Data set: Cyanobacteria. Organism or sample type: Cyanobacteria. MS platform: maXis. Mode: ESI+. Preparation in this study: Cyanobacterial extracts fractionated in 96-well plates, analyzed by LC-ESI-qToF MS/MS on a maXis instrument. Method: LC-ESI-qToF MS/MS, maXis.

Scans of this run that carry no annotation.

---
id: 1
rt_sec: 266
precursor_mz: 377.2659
ions:
- [91.057, 2]
- [145.043, 2]
- [189.051, 2]
- [191.043, 2]
- [248.146, 2]
- [267.086, 2]
- [279.211, 3]
- [291.216, 2]
- [301.140, 3]
- [303.138, 2]
- [313.183, 2]
- [329.196, 3]
- [375.250, 20]
- [377.266, 100]

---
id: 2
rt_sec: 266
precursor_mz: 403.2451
ions:
- [150.074, 4]
- [150.128, 4]
- [209.049, 4]
- [239.032, 4]
- [259.131, 7]
- [271.167, 4]
- [292.692, 5]
- [335.231, 6]
- [349.154, 4]
- [357.195, 4]
- [363.210, 7]
- [386.242, 4]
- [401.235, 5]
- [403.246, 100]

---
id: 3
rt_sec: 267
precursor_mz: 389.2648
ions:
- [147.081, 14]
- [159.076, 13]
- [163.120, 14]
- [183.116, 13]
- [229.072, 14]
- [247.187, 14]
- [261.114, 13]
- [261.173, 13]
- [345.160, 14]
- [373.237, 32]
- [375.188, 14]
- [386.236, 19]
- [387.259, 33]
- [389.264, 100]

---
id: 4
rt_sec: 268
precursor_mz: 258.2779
ions:
- [48.059, 8]
- [119.089, 12]
- [133.102, 8]
- [137.096, 11]
- [160.051, 7]
- [161.129, 29]
- [163.117, 7]
- [169.114, 8]
- [179.144, 31]
- [179.951, 7]
- [180.144, 12]
- [189.161, 7]
- [225.186, 7]
- [258.278, 100]

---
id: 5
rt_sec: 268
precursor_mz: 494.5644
ions:
- [130.037, 7]
- [157.098, 7]
- [204.854, 7]
- [288.937, 8]
- [307.233, 8]
- [334.111, 7]
- [339.246, 8]
- [345.244, 7]
- [348.190, 9]
- [380.187, 7]
- [392.241, 7]
- [446.201, 7]
- [454.929, 7]
- [494.566, 100]

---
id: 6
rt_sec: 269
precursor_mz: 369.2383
ions:
- [123.114, 6]
- [125.096, 6]
- [133.064, 8]
- [161.100, 9]
- [192.992, 6]
- [201.088, 8]
- [231.185, 7]
- [259.140, 6]
- [305.248, 10]
- [307.167, 7]
- [325.211, 7]
- [351.267, 6]
- [367.280, 61]
- [369.238, 100]

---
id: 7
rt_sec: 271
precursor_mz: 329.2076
ions:
- [117.070, 11]
- [119.084, 13]
- [133.102, 8]
- [169.098, 7]
- [174.136, 7]
- [197.139, 7]
- [199.107, 7]
- [239.174, 7]
- [256.182, 6]
- [265.191, 7]
- [273.177, 7]
- [281.192, 7]
- [327.233, 13]
- [329.209, 100]

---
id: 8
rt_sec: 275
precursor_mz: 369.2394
ions:
- [151.074, 5]
- [183.102, 3]
- [183.143, 2]
- [202.092, 3]
- [211.077, 2]
- [235.207, 2]
- [275.203, 3]
- [289.319, 2]
- [301.145, 3]
- [305.245, 3]
- [307.230, 2]
- [367.221, 10]
- [367.281, 51]
- [369.240, 100]

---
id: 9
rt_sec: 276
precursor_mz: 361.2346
ions:
- [173.092, 14]
- [223.129, 12]
- [234.158, 8]
- [235.129, 20]
- [275.161, 18]
- [276.161, 7]
- [286.313, 7]
- [289.176, 10]
- [303.232, 6]
- [315.198, 7]
- [343.220, 17]
- [344.228, 8]
- [359.215, 16]
- [361.234, 100]

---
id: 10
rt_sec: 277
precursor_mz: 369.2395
ions:
- [123.081, 3]
- [162.125, 2]
- [201.095, 5]
- [220.104, 2]
- [238.146, 2]
- [252.146, 2]
- [262.094, 2]
- [267.086, 2]
- [303.013, 2]
- [321.197, 2]
- [367.180, 2]
- [367.226, 8]
- [367.282, 31]
- [369.240, 100]

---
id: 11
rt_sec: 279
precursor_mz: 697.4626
ions:
- [234.156, 6]
- [275.162, 9]
- [289.178, 9]
- [290.184, 5]
- [315.192, 18]
- [343.223, 9]
- [359.218, 12]
- [360.227, 6]
- [361.177, 6]
- [361.235, 100]
- [362.239, 26]
- [377.233, 7]
- [385.232, 5]
- [697.462, 15]

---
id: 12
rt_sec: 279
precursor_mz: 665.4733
ions:
- [119.086, 5]
- [316.200, 5]
- [325.213, 4]
- [329.208, 100]
- [330.210, 28]
- [343.224, 10]
- [344.224, 4]
- [344.254, 6]
- [357.203, 4]
- [359.216, 5]
- [361.233, 13]
- [369.234, 4]
- [663.465, 7]
- [665.470, 28]
